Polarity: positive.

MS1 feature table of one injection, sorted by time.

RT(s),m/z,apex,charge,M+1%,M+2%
5,113.963,5.4e1,-,-,-
7,118.941,1.1e1,-,-,-
8,139.958,1.1e1,-,-,-
8,143.961,1.8e1,-,-,-
9,186.951,2.0e1,-,-,-
12,258.891,1.0e1,-,-,-
12,186.955,2.4e1,-,-,-
13,135.943,1.2e1,-,-,-
15,112.954,1.3e1,-,-,-
17,145.930,2.5e1,-,-,-
18,143.958,2.1e1,-,-,-
19,107.948,1.0e1,-,-,-
24,156.965,1.0e1,-,-,-
26,135.942,1.5e1,-,-,-
26,130.967,4.1e1,-,-,-
28,158.960,7.0e1,-,-,-
29,113.965,4.4e1,-,-,-
29,186.957,2.2e1,-,-,-
30,130.964,3.6e1,-,-,-
32,117.937,3.0e1,-,-,-
33,186.951,2.4e1,-,-,-
33,118.942,1.8e1,-,-,-
35,145.926,2.5e1,-,-,-
35,107.955,1.3e1,-,-,-
36,186.956,2.3e1,-,-,-
36,130.967,3.4e1,-,-,-
37,143.959,2.0e1,-,-,-
37,135.944,1.4e1,-,-,-
38,258.880,1.1e1,-,-,-
41,146.166,4.5e1,-,-,-
41,146.161,3.2e1,-,-,-
42,524.891,6.0e1,-,-,-
42,526.895,5.5e1,-,-,-
42,411.916,3.6e1,-,-,-
42,130.019,3.2e1,-,-,-
42,483.840,3.1e1,-,-,-
42,110.264,3.0e1,-,-,-
42,241.998,2.8e1,-,-,-
42,127.023,1.8e1,-,-,-
42,170.060,1.5e1,-,-,-
42,588.829,1.2e1,-,-,-
42,447.819,1.0e1,-,-,-
43,255.939,6.7e1,-,-,-
43,643.847,6.6e1,-,-,-
43,215.911,6.6e1,1,18,-
43,555.850,5.8e1,-,-,-
43,412.915,5.1e1,-,-,-
43,296.942,5.0e1,-,-,-
43,700.774,3.5e1,-,-,-
43,123.040,2.4e1,-,-,-
43,105.961,2.2e1,-,-,-
43,328.905,1.5e1,-,-,-
43,157.029,1.5e1,-,-,-
43,101.031,1.3e1,-,-,-
43,160.988,1.2e1,-,-,-
43,132.997,3.0e1,-,-,-
43,152.039,2.9e1,-,-,-
43,298.940,2.7e1,-,-,-
43,232.921,2.2e1,-,-,-
43,156.012,2.1e1,-,-,-
43,203.921,1.6e1,-,-,-
43,110.308,1.0e1,-,-,-
44,414.881,7.1e1,-,-,-
44,116.985,3.0e1,-,-,-
44,445.820,2.9e1,-,-,-
44,226.985,2.9e1,-,-,-
44,113.012,1.6e1,-,-,-
44,131.034,1.0e1,-,-,-
44,117.944,5.0e1,-,-,-
44,100.024,3.9e1,-,-,-
46,1282.384,5.9e1,-,-,-
47,1284.392,7.3e1,-,-,-
47,1300.371,6.8e1,-,-,-
47,1131.449,6.5e1,-,-,-
47,1302.360,6.2e1,-,-,-
47,963.529,5.7e1,-,-,-
47,950.532,5.5e1,-,-,-
47,798.606,7.2e1,-,-,-
47,1124.439,7.0e1,-,-,-
47,1081.468,7.0e1,1,89,-
47,882.560,6.9e1,-,-,-
47,1084.463,6.1e1,-,-,-
47,1384.321,5.9e1,-,-,-
47,1039.490,5.4e1,-,-,-
47,714.640,4.7e1,-,-,-
47,1051.474,4.3e1,-,-,-
47,1078.484,3.4e1,-,-,-
47,915.545,2.8e1,-,-,-
48,207.889,7.1e1,-,-,-
48,1248.380,3.7e1,-,-,-
48,1387.330,3.4e1,-,-,-
48,1012.477,3.4e1,-,-,-
49,854.549,6.2e1,-,-,-
51,120.065,4.6e1,-,-,-
51,131.053,4.3e1,-,-,-
51,560.158,1.7e1,-,-,-
51,285.016,2.1e1,-,-,-
52,149.064,5.8e1,-,-,-
52,114.970,1.6e1,-,-,-
52,127.039,6.3e1,-,-,-
52,118.086,5.4e1,-,-,-
52,247.052,3.5e1,-,-,-
53,203.051,2.9e1,-,-,-
53,130.964,1.5e1,-,-,-
53,305.958,1.5e1,-,-,-
54,166.912,1.6e1,-,-,-
56,161.090,5.4e1,-,-,-
56,157.045,4.5e1,-,-,-
56,129.016,1.2e1,-,-,-
56,885.233,6.8e1,-,-,-
56,1750.532,5.0e1,-,-,-
56,696.715,4.2e1,-,-,-
56,187.106,3.8e1,-,-,-
56,1080.259,3.4e1,-,-,-
56,526.143,2.9e1,-,-,-
56,133.061,2.2e1,-,-,-
57,1066.298,5.8e1,1,70,-
57,360.147,5.8e1,-,-,-
57,109.028,5.8e1,-,-,-
57,115.037,4.8e1,-,-,-
57,204.083,3.3e1,-,-,-
57,189.032,3.0e1,-,-,-
57,136.061,5.2e1,-,-,-
57,112.047,3.8e1,-,-,-
57,740.166,2.8e1,-,-,-
57,128.036,2.7e1,-,-,-
57,541.637,2.7e1,-,-,-
58,134.041,3.8e1,-,-,-
58,486.083,3.3e1,-,-,-
58,531.053,5.3e1,-,-,-
58,397.042,3.0e1,-,-,-
58,102.059,2.2e1,-,-,-
58,744.074,1.8e1,-,-,-
59,859.109,7.0e1,-,-,-
59,1201.215,2.6e1,-,-,-
59,247.040,4.6e1,-,-,-
59,777.086,1.9e1,-,-,-
59,102.055,1.3e1,-,-,-
60,499.106,3.1e1,-,-,-
60,210.940,2.4e1,-,-,-
60,184.072,1.0e1,-,-,-
60,277.964,6.2e1,-,-,-
62,495.013,3.6e1,-,-,-
62,460.195,3.1e1,-,-,-
62,205.950,2.3e1,-,-,-
63,278.969,1.1e1,-,-,-
64,141.961,1.5e1,-,-,-
64,157.013,3.0e1,-,-,-
64,115.040,2.0e1,-,-,-
64,130.963,1.1e1,-,-,-
65,275.983,3.2e1,-,-,-
66,322.966,5.1e1,-,-,-
66,277.029,5.8e1,-,-,-
67,185.006,3.6e1,-,-,-
67,189.956,1.2e1,-,-,-
67,129.014,1.1e1,-,-,-
68,362.995,3.3e1,-,-,-
68,157.010,3.0e1,-,-,-
68,334.968,2.5e1,-,-,-
68,129.021,1.2e1,-,-,-
70,130.047,4.1e1,-,-,-
70,281.038,1.0e1,-,-,-
70,101.022,1.2e1,-,-,-
71,276.117,3.1e1,-,-,-
71,383.070,2.6e1,-,-,-
72,130.967,1.7e1,-,-,-
73,138.055,1.4e1,-,-,-
73,112.957,1.1e1,-,-,-
74,365.104,2.1e1,-,-,-
75,277.113,2.8e1,-,-,-
75,152.058,3.0e1,-,-,-
76,152.055,5.4e1,-,-,-
76,148.059,3.5e1,-,-,-
76,158.960,2.6e1,-,-,-
76,460.187,2.7e1,-,-,-
77,145.962,1.2e1,-,-,-
78,397.027,1.6e1,-,-,-
78,112.049,2.8e1,-,-,-
78,115.038,1.7e1,-,-,-
78,101.022,1.5e1,-,-,-
78,203.054,1.3e1,-,-,-
78,129.019,1.3e1,-,-,-
79,136.060,3.7e1,-,-,-
80,161.091,4.7e1,-,-,-
81,364.063,4.8e1,-,-,-
81,128.952,3.3e1,-,-,-
82,130.964,2.4e1,-,-,-
82,322.074,1.4e1,-,-,-
82,203.045,1.1e1,-,-,-
82,242.987,6.8e1,-,-,-
82,128.947,2.3e1,-,-,-
83,227.015,2.8e1,-,-,-
83,222.058,2.3e1,-,-,-
84,127.041,1.1e1,-,-,-
84,261.048,1.4e1,-,-,-
85,128.951,2.0e1,-,-,-
85,152.059,1.1e1,-,-,-
86,104.052,3.7e1,-,-,-
86,247.047,1.1e1,-,-,-
87,381.065,3.1e1,-,-,-
87,322.589,1.1e1,-,-,-
87,348.071,4.1e1,-,-,-
88,130.968,2.2e1,-,-,-
88,403.970,1.1e1,-,-,-
89,228.042,3.3e1,-,-,-
89,447.951,1.1e1,-,-,-
89,227.011,6.7e1,-,-,-
89,405.979,6.0e1,-,-,-
89,123.050,1.0e1,-,-,-
90,247.129,4.3e1,-,-,-
90,189.123,3.6e1,-,-,-
90,175.023,4.6e1,-,-,-
90,441.983,1.7e1,-,-,-
90,643.161,1.3e1,-,-,-
91,409.019,4.5e1,-,-,-
91,263.954,4.4e1,-,-,-
91,682.909,2.1e1,-,-,-
91,277.029,1.6e1,-,-,-
91,215.016,5.7e1,-,-,-
91,130.050,1.9e1,-,-,-
91,230.154,1.1e1,-,-,-
93,130.966,3.0e1,-,-,-
94,141.956,4.9e1,-,-,-
96,130.046,4.2e1,-,-,-
96,153.038,1.9e1,-,-,-
96,360.144,1.2e1,-,-,-
97,117.936,1.2e1,-,-,-
98,128.948,2.8e1,-,-,-
98,170.074,1.9e1,-,-,-
101,158.959,5.5e1,-,-,-
104,166.057,2.9e1,-,-,-
104,143.960,2.0e1,-,-,-
105,124.047,1.8e1,1,17,-
105,145.930,1.6e1,-,-,-
105,138.998,1.1e1,-,-,-
106,141.959,5.7e1,-,-,-
106,128.950,3.7e1,-,-,-
109,117.934,1.7e1,-,-,-
109,185.011,1.5e1,-,-,-
110,130.048,5.5e1,-,-,-
110,190.066,1.3e1,-,-,-
110,130.963,3.0e1,-,-,-
110,129.020,1.2e1,-,-,-
111,106.048,1.1e1,-,-,-
111,186.956,1.7e1,-,-,-
111,292.030,1.2e1,-,-,-
112,158.961,6.5e1,-,-,-
112,229.154,6.1e1,-,-,-
112,205.031,2.6e1,-,-,-
113,241.153,3.2e1,-,-,-
113,166.057,5.5e1,-,-,-
113,119.048,4.8e1,-,-,-
113,275.563,3.1e1,-,-,-
113,485.108,2.5e1,-,-,-
113,308.579,2.0e1,-,-,-
113,269.563,1.3e1,-,-,-
114,269.155,5.1e1,-,-,-
114,538.121,4.2e1,-,-,-
114,243.051,1.7e1,-,-,-
114,299.062,1.3e1,-,-,-
114,145.015,1.2e1,-,-,-
115,152.055,5.5e1,-,-,-
116,143.959,1.2e1,-,-,-
117,142.047,3.1e1,-,-,-
117,307.581,2.6e1,-,-,-
117,202.945,1.3e1,-,-,-
117,188.047,1.3e1,-,-,-
117,169.014,3.3e1,-,-,-
118,158.962,5.5e1,-,-,-
119,270.104,4.4e1,-,-,-
119,260.161,3.6e1,-,-,-
119,121.065,2.7e1,-,-,-
121,241.153,3.8e1,-,-,-
121,128.952,3.5e1,-,-,-
122,780.301,1.9e1,-,-,-
125,348.062,1.7e1,-,-,-
125,113.964,4.7e1,-,-,-
126,141.957,5.1e1,-,-,-
126,239.105,2.3e1,-,-,-
128,334.159,5.6e1,-,-,-
128,114.967,1.3e1,-,-,-
128,159.967,1.0e1,-,-,-
129,186.955,1.8e1,-,-,-
132,114.972,1.6e1,-,-,-
133,112.954,1.1e1,-,-,-
134,158.001,1.1e1,-,-,-
135,141.958,4.3e1,-,-,-
136,203.137,3.8e1,-,-,-
136,296.122,1.7e1,-,-,-
137,111.982,1.0e1,-,-,-
137,182.077,1.2e1,-,-,-
138,117.933,1.4e1,-,-,-
138,112.958,1.2e1,-,-,-
140,145.929,1.7e1,-,-,-
140,111.018,1.7e1,-,-,-
142,158.005,1.1e1,-,-,-
143,141.959,4.8e1,-,-,-
144,141.955,4.2e1,-,-,-
144,217.154,2.3e1,-,-,-
146,111.020,1.7e1,-,-,-
146,112.956,1.1e1,-,-,-
148,138.055,1.1e1,-,-,-
149,130.966,5.4e1,-,-,-
150,114.971,1.2e1,-,-,-
150,117.935,1.0e1,-,-,-
150,112.959,1.6e1,-,-,-
151,111.018,1.5e1,-,-,-
151,115.962,1.1e1,-,-,-
152,141.958,3.6e1,-,-,-
152,219.963,3.5e1,-,-,-
154,131.050,6.6e1,-,-,-
154,149.059,3.3e1,-,-,-
154,186.962,1.7e1,-,-,-
154,103.052,2.6e1,-,-,-
154,452.168,1.4e1,-,-,-
154,145.926,1.2e1,-,-,-
156,137.056,3.1e1,-,-,-
156,128.952,3.9e1,-,-,-
157,434.154,4.8e1,-,-,-
157,141.953,3.3e1,-,-,-
157,120.081,4.7e1,-,-,-
158,111.982,1.3e1,-,-,-
159,308.088,2.7e1,-,-,-
159,169.049,2.4e1,-,-,-
160,384.109,6.4e1,-,-,-
160,203.136,3.1e1,-,-,-
160,155.032,3.0e1,-,-,-
160,404.140,2.7e1,-,-,-
160,195.119,2.1e1,-,-,-
160,355.082,1.3e1,-,-,-
161,114.970,1.3e1,-,-,-
162,158.001,1.2e1,-,-,-
163,308.087,5.7e1,-,-,-
163,422.158,2.6e1,-,-,-
163,202.105,2.1e1,-,-,-
164,141.959,3.8e1,-,-,-
165,169.979,1.0e1,-,-,-
166,128.950,5.2e1,-,-,-
166,114.971,1.6e1,-,-,-
167,404.147,6.2e1,-,-,-
168,259.039,5.4e1,-,-,-
168,117.938,1.7e1,-,-,-
168,112.954,1.2e1,-,-,-
169,113.963,5.2e1,-,-,-
170,157.996,1.4e1,-,-,-
170,111.016,1.9e1,-,-,-
171,132.103,2.2e1,-,-,-
172,259.041,5.4e1,-,-,-
173,112.960,1.1e1,-,-,-
175,159.962,1.0e1,-,-,-
176,247.120,1.3e1,-,-,-
176,114.073,1.0e1,-,-,-
177,141.957,3.7e1,-,-,-
177,145.927,1.5e1,-,-,-
177,135.099,2.9e1,-,-,-
178,113.962,4.9e1,-,-,-
179,115.963,1.1e1,-,-,-
180,112.952,1.3e1,-,-,-
181,235.050,1.1e1,-,-,-
181,128.951,4.5e1,-,-,-
182,157.996,1.5e1,-,-,-
183,298.094,6.0e1,-,-,-
184,229.151,1.4e1,-,-,-
185,100.510,1.0e1,-,-,-
186,111.019,2.7e1,-,-,-
187,229.153,5.1e1,-,-,-
187,114.968,1.4e1,-,-,-
187,259.040,1.2e1,-,-,-
189,157.081,2.9e1,-,-,-
189,186.954,2.7e1,-,-,-
189,157.998,1.6e1,-,-,-
190,141.958,4.2e1,-,-,-
190,112.008,1.3e1,-,-,-
191,115.962,1.3e1,-,-,-
192,159.963,1.1e1,-,-,-
193,146.056,3.0e1,-,-,-
194,411.088,3.3e1,-,-,-
194,267.132,2.2e1,-,-,-
194,165.053,1.8e1,-,-,-
195,130.964,4.4e1,-,-,-
195,111.016,2.3e1,-,-,-
195,130.967,4.8e1,-,-,-
195,111.977,1.0e1,-,-,-
198,145.931,2.0e1,-,-,-
199,359.227,3.2e1,-,-,-
199,157.998,1.5e1,-,-,-
201,757.199,2.4e1,-,-,-
201,100.505,1.2e1,-,-,-
201,169.973,1.0e1,-,-,-
202,112.015,1.2e1,-,-,-
203,581.139,1.8e1,-,-,-
203,114.081,1.8e1,-,-,-
206,141.959,4.1e1,-,-,-
207,449.166,1.1e1,-,-,-
209,787.221,4.6e1,-,-,-
211,186.954,3.0e1,-,-,-
211,115.963,1.3e1,-,-,-
212,145.928,1.4e1,-,-,-
212,156.966,1.1e1,-,-,-
213,111.016,2.4e1,-,-,-
